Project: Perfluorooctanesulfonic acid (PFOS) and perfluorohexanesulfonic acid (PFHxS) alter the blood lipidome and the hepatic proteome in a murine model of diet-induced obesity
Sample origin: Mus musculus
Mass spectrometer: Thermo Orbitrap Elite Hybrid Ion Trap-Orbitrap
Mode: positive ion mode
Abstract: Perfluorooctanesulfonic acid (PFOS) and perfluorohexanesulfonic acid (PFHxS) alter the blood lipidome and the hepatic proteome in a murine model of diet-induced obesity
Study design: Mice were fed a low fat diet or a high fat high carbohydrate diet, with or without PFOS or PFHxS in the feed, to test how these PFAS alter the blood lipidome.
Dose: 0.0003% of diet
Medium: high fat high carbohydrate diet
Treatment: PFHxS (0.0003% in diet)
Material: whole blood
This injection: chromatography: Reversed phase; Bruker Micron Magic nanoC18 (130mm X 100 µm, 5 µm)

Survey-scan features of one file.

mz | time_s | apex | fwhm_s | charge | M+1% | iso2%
563.875 | 182 | 1.0e3 | 19 | - | - | -
474.868 | 182 | 9.6e2 | 11 | - | - | -
802.762 | 182 | 9.3e2 | 11 | - | - | -
742.795 | 182 | 8.5e2 | 12 | - | - | -
816.778 | 182 | 7.9e2 | 10 | - | - | -
798.767 | 182 | 7.9e2 | 15 | - | - | -
377.000 | 182 | 7.6e2 | 16 | - | - | -
647.807 | 182 | 7.1e2 | 16 | - | - | -
412.876 | 183 | 2.1e3 | 27 | - | - | -
630.761 | 183 | 1.3e3 | 21 | - | - | -
689.158 | 183 | 1.2e3 | 21 | - | - | -
540.855 | 183 | 1.1e3 | 11 | - | - | -
799.183 | 183 | 9.2e2 | 26 | - | - | -
526.876 | 183 | 8.3e2 | 10 | - | - | -
840.176 | 183 | 7.4e2 | 13 | - | - | -
784.752 | 183 | 6.7e2 | 11 | - | - | -
850.251 | 185 | 1.2e4 | 15 | 1 | 74 | 49
855.206 | 185 | 4.0e3 | 13 | 1 | 73 | 48
924.269 | 185 | 2.8e3 | 15 | 1 | 70 | -
1149.326 | 185 | 2.6e3 | 15 | - | - | -
1076.306 | 185 | 2.2e3 | 15 | - | - | -
1077.262 | 185 | 1.9e3 | 13 | 1 | 84 | 75
776.232 | 185 | 1.4e3 | 15 | - | - | -
1151.280 | 185 | 1.3e3 | 7 | 1 | 115 | -
832.240 | 185 | 1.2e3 | 16 | - | - | -
633.150 | 185 | 1.2e3 | 12 | - | - | -
777.233 | 185 | 1.2e3 | 13 | 1 | 71 | -
628.797 | 185 | 1.1e3 | 18 | - | - | -
702.214 | 185 | 1.1e3 | 12 | - | - | -
1003.244 | 185 | 1.0e3 | 5 | - | - | -
760.220 | 185 | 9.6e2 | 13 | - | - | -
628.195 | 185 | 8.5e2 | 12 | - | - | -
857.184 | 185 | 8.4e2 | 7 | - | - | -
781.187 | 185 | 7.7e2 | 8 | 1 | 65 | -
707.169 | 185 | 7.5e2 | 13 | - | - | -
931.223 | 185 | 6.8e2 | 12 | - | - | -
685.202 | 187 | 4.3e3 | 33 | - | - | -
998.288 | 187 | 2.7e3 | 15 | 1 | 98 | -
1297.363 | 187 | 2.2e3 | 15 | - | - | -
760.201 | 187 | 1.9e3 | 18 | 1 | 64 | -
983.257 | 187 | 1.3e3 | 12 | - | - | -
550.217 | 187 | 1.2e3 | 21 | - | - | -
614.178 | 187 | 1.2e3 | 27 | - | - | -
624.236 | 187 | 1.1e3 | 18 | - | - | -
507.101 | 187 | 9.2e2 | 29 | - | - | -
538.162 | 189 | 1.1e4 | 30 | 1 | 30 | -
646.807 | 189 | 1.6e3 | 23 | - | - | -
687.200 | 189 | 1.2e3 | 21 | - | - | -
485.898 | 189 | 1.1e3 | 16 | - | - | -
356.073 | 190 | 4.0e3 | 15 | - | - | -
758.221 | 190 | 1.9e3 | 23 | 1 | 59 | -
506.086 | 190 | 1.8e3 | 155 | - | - | -
581.102 | 190 | 1.6e3 | 161 | 1 | 45 | -
653.124 | 190 | 1.5e3 | 52 | 1 | 65 | -
982.257 | 190 | 1.2e3 | 13 | - | - | -
357.049 | 190 | 1.2e3 | 29 | - | - | -
1077.305 | 190 | 1.1e3 | 12 | - | - | -
1227.301 | 190 | 9.1e2 | 13 | - | - | -
833.241 | 190 | 8.5e2 | 18 | 1 | 82 | -
980.278 | 190 | 8.0e2 | 10 | 1 | 80 | -
855.248 | 190 | 7.9e2 | 16 | - | - | -
1154.281 | 190 | 7.8e2 | 12 | - | - | -
630.192 | 190 | 7.2e2 | 9 | - | - | -
374.080 | 190 | 7.0e2 | 46 | - | - | -
1225.301 | 190 | 6.7e2 | 13 | 1 | 106 | -
703.213 | 190 | 6.5e2 | 12 | - | - | -
1146.325 | 192 | 4.4e3 | 15 | 1 | 103 | 92
834.220 | 192 | 4.0e3 | 15 | 1 | 78 | 46
1220.344 | 192 | 3.5e3 | 15 | 1 | 102 | 98
1295.363 | 192 | 3.5e3 | 15 | 1 | 89 | -
1294.363 | 192 | 2.4e3 | 15 | - | - | -
1298.363 | 192 | 1.6e3 | 15 | - | - | -
1150.325 | 192 | 1.6e3 | 13 | 1 | 52 | -
908.238 | 192 | 1.6e3 | 13 | 1 | 83 | 62
1001.287 | 192 | 1.3e3 | 16 | - | - | -
839.175 | 192 | 1.1e3 | 12 | - | - | -
984.257 | 192 | 8.2e2 | 10 | - | - | -
597.133 | 192 | 7.0e2 | 13 | - | - | -
430.888 | 194 | 9.5e3 | 7 | - | - | -
1072.307 | 194 | 7.0e3 | 15 | 1 | 98 | 89
432.885 | 194 | 6.9e3 | 8 | 1 | 10 | 44
428.891 | 194 | 3.6e3 | 8 | - | - | -
452.870 | 194 | 2.8e3 | 7 | - | - | -
454.867 | 194 | 2.4e3 | 12 | - | - | -
742.196 | 194 | 1.3e3 | 22 | - | - | -
927.268 | 194 | 9.6e2 | 13 | - | - | -
373.105 | 195 | 1.2e3 | 33 | - | - | -
1057.276 | 195 | 8.2e2 | 16 | - | - | -
467.043 | 197 | 6.1e3 | 4 | - | - | -
579.122 | 197 | 1.8e3 | 48 | - | - | -
391.284 | 197 | 1.2e3 | 14 | - | - | -
595.137 | 197 | 8.3e2 | 20 | - | - | -
889.232 | 198 | 1.8e3 | 25 | - | - | -
533.191 | 198 | 9.2e2 | 125 | - | - | -
369.122 | 198 | 7.0e2 | 28 | - | - | -
1037.270 | 199 | 6.2e3 | 10 | 1 | 96 | 85
815.214 | 199 | 5.7e3 | 22 | 1 | 79 | 53
1111.289 | 199 | 4.0e3 | 10 | 1 | 107 | 96
1186.308 | 199 | 3.5e3 | 10 | 1 | 99 | 76
963.251 | 199 | 2.8e3 | 25 | 1 | 92 | 86
1185.307 | 199 | 2.7e3 | 10 | - | - | -
1259.326 | 199 | 2.5e3 | 14 | 1 | 108 | 104
890.233 | 199 | 1.8e3 | 23 | 1 | 69 | 43
800.183 | 199 | 7.7e2 | 20 | - | - | -
596.155 | 201 | 1.3e3 | 125 | - | - | -
413.266 | 201 | 1.2e3 | 9 | - | - | -
653.143 | 201 | 6.7e2 | 34 | - | - | -
801.181 | 205 | 7.2e2 | 22 | - | - | -
543.117 | 207 | 9.0e2 | 12 | - | - | -
497.831 | 213 | 3.5e3 | 13 | - | - | -
460.799 | 213 | 3.0e3 | 12 | - | - | -
732.774 | 213 | 2.3e3 | 13 | - | - | -
668.177 | 213 | 2.3e3 | 92 | 1 | 66 | 29
695.742 | 213 | 2.1e3 | 12 | - | - | -
486.859 | 213 | 1.9e3 | 13 | - | - | -
524.768 | 213 | 1.9e3 | 15 | - | - | -
651.145 | 213 | 1.7e3 | 87 | 1 | 60 | -
450.888 | 213 | 1.5e3 | 10 | - | - | -
480.804 | 213 | 1.2e3 | 13 | - | - | -
521.118 | 213 | 1.0e3 | 18 | - | - | -
499.827 | 213 | 8.9e2 | 10 | - | - | -
847.769 | 213 | 8.6e2 | 12 | - | - | -
494.872 | 213 | 8.5e2 | 12 | - | - | -
580.748 | 213 | 7.7e2 | 9 | - | - | -
852.724 | 213 | 7.6e2 | 12 | - | - | -
472.870 | 213 | 7.5e2 | 7 | - | - | -
717.908 | 213 | 7.2e2 | 15 | - | - | -
442.804 | 213 | 7.2e2 | 10 | - | - | -
455.859 | 213 | 6.7e2 | 10 | - | - | -
724.695 | 213 | 6.6e2 | 12 | - | - | -
538.792 | 213 | 6.6e2 | 12 | - | - | -
734.770 | 213 | 6.5e2 | 12 | - | - | -
612.825 | 214 | 4.2e3 | 13 | - | - | -
496.770 | 214 | 3.6e3 | 15 | - | - | -
617.780 | 214 | 2.9e3 | 13 | - | - | -
606.808 | 214 | 2.8e3 | 13 | - | - | -
404.819 | 214 | 2.5e3 | 34 | - | - | -
741.195 | 214 | 2.0e3 | 41 | - | - | -
614.821 | 214 | 1.4e3 | 10 | - | - | -
616.719 | 214 | 1.4e3 | 13 | - | - | -
420.784 | 214 | 1.3e3 | 36 | - | - | -
601.853 | 214 | 1.2e3 | 13 | - | - | -
580.764 | 214 | 1.0e3 | 12 | - | - | -
589.782 | 214 | 1.0e3 | 9 | - | - | -
962.762 | 214 | 9.5e2 | 34 | - | - | -
590.843 | 214 | 9.3e2 | 12 | - | - | -
366.910 | 214 | 9.1e2 | 18 | - | - | -
378.816 | 214 | 8.7e2 | 18 | - | - | -
736.668 | 214 | 8.7e2 | 13 | - | - | -
595.798 | 214 | 8.4e2 | 12 | - | - | -
819.210 | 214 | 8.1e2 | 13 | - | - | -
609.865 | 214 | 7.0e2 | 10 | - | - | -
477.826 | 214 | 7.0e2 | 12 | - | - | -
379.878 | 214 | 6.8e2 | 12 | - | - | -
592.819 | 214 | 6.8e2 | 9 | - | - | -
502.786 | 217 | 4.2e3 | 13 | - | - | -
398.802 | 217 | 2.7e3 | 38 | - | - | -
731.713 | 217 | 1.6e3 | 13 | - | - | -
482.781 | 217 | 1.4e3 | 12 | - | - | -
622.736 | 217 | 1.3e3 | 15 | - | - | -
384.833 | 217 | 1.2e3 | 15 | - | - | -
498.765 | 217 | 9.3e2 | 18 | - | - | -
742.685 | 217 | 9.1e2 | 12 | 2 | 101 | -
504.783 | 217 | 7.9e2 | 13 | - | - | -
540.733 | 218 | 8.5e2 | 35 | - | - | -
459.172 | 218 | 7.8e2 | 12 | - | - | -
619.776 | 218 | 7.2e2 | 13 | - | - | -
430.888 | 225 | 8.0e3 | 10 | - | - | -
432.885 | 225 | 6.8e3 | 10 | - | - | -
428.891 | 225 | 4.2e3 | 10 | - | - | -
434.882 | 225 | 2.3e3 | 15 | - | - | -
425.287 | 228 | 7.7e2 | 65 | - | - | -
539.162 | 235 | 2.0e3 | 68 | - | - | -
447.123 | 237 | 2.6e3 | 97 | - | - | -
507.083 | 239 | 1.3e3 | 106 | - | - | -
413.266 | 239 | 9.8e2 | 8 | - | - | -
358.070 | 240 | 1.0e3 | 8 | - | - | -
684.203 | 242 | 3.9e3 | 73 | 1 | 52 | -
758.222 | 242 | 1.1e3 | 78 | - | - | -
614.179 | 245 | 7.7e2 | 31 | - | - | -
850.251 | 246 | 2.9e3 | 30 | - | - | -
447.100 | 246 | 1.8e3 | 100 | - | - | -
1261.326 | 246 | 1.7e3 | 4 | - | - | -
1072.307 | 246 | 1.5e3 | 35 | 1 | 97 | 89
853.249 | 246 | 1.1e3 | 17 | - | - | -
1263.325 | 246 | 8.5e2 | 14 | - | - | -
834.220 | 246 | 8.0e2 | 28 | - | - | -
801.162 | 246 | 7.4e2 | 32 | - | - | -
1147.328 | 246 | 7.4e2 | 34 | - | - | -
1220.347 | 247 | 7.0e2 | 10 | - | - | -
369.122 | 249 | 7.6e2 | 24 | - | - | -
759.222 | 250 | 7.1e2 | 39 | - | - | -
430.888 | 255 | 5.6e3 | 15 | 1 | 13 | 100
428.891 | 255 | 2.9e3 | 17 | - | - | -
434.882 | 255 | 2.2e3 | 15 | - | - | -
452.870 | 255 | 1.2e3 | 12 | - | - | -
365.105 | 255 | 9.5e2 | 42 | - | - | -
454.868 | 255 | 7.5e2 | 20 | - | - | -
615.139 | 256 | 1.5e3 | 85 | - | - | -
540.159 | 256 | 8.4e2 | 59 | - | - | -
